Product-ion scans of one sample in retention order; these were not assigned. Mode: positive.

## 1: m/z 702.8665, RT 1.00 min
90.977, 53; 158.964, 57; 226.952, 100; 294.940, 4; 362.927, 10; 430.914, 3

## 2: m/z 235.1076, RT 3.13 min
60.045, 17; 86.096, 3; 87.056, 13; 91.054, 3; 110.071, 3; 120.081, 100; 144.081, 7; 160.075, 5; 162.092, 21; 187.086, 3; 189.102, 8; 207.113, 52; 217.095, 4; 235.107, 50

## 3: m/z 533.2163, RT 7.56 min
70.066, 56; 86.097, 3; 91.888, 2; 104.053, 3; 135.044, 8; 146.027, 19; 173.060, 3; 183.150, 3; 185.060, 3; 229.065, 11; 229.155, 100; 277.068, 10

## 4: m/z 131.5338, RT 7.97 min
78.999, 4; 79.018, 3; 86.097, 3; 87.004, 3; 88.004, 100; 97.010, 44; 111.020, 3; 113.964, 4; 115.964, 34; 116.972, 4

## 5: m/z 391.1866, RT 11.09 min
57.070, 6; 71.086, 5; 97.065, 3; 108.057, 21; 120.082, 2; 124.052, 4; 149.023, 47; 158.073, 3; 167.034, 3; 185.060, 5; 217.087, 4; 245.081, 30; 246.089, 100; 373.273, 5

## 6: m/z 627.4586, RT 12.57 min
169.050, 23; 204.138, 18; 230.118, 39; 232.133, 59; 248.128, 6; 258.113, 9; 260.128, 8; 276.123, 43; 278.139, 14; 294.135, 18; 304.119, 22; 322.129, 100; 378.191, 45; 452.266, 8

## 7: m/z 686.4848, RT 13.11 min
187.076, 42; 191.071, 21; 215.071, 100; 233.081, 43; 243.065, 31; 261.076, 41; 261.149, 26; 289.144, 96; 307.082, 22; 317.139, 75; 325.093, 20; 335.150, 23; 363.217, 42; 391.212, 91

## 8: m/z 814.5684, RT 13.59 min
213.091, 12; 227.070, 12; 241.086, 38; 269.081, 100; 287.092, 13; 315.087, 14; 315.160, 15; 333.098, 7; 343.154, 32; 371.148, 20; 417.228, 27; 445.225, 20; 491.299, 11; 519.297, 14

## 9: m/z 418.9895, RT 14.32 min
90.977, 7; 104.992, 100; 172.980, 13; 186.996, 63; 254.983, 11; 268.999, 13; 337.180, 3

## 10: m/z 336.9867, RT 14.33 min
70.066, 3; 90.977, 13; 104.992, 100; 172.980, 16; 186.996, 63; 254.984, 9; 269.000, 7

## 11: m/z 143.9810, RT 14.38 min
56.965, 11; 61.008, 2; 70.013, 33; 71.011, 2; 79.018, 100; 80.016, 6; 88.023, 36; 89.021, 2; 91.028, 12; 100.033, 4; 102.955, 3; 120.965, 19

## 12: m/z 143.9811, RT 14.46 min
56.965, 12; 61.008, 3; 70.013, 39; 71.011, 3; 79.018, 100; 80.016, 8; 82.023, 2; 88.023, 29; 89.021, 2; 91.028, 10; 100.033, 2; 120.965, 5

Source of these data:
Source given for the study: 818|Bacteroides thetaiotaomicron
MS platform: Q Exactive
Time: 0 h
Medium: PSB
Extract: C18 SPE, methanol-water (1:1)
Treatment: Buns extract
Method: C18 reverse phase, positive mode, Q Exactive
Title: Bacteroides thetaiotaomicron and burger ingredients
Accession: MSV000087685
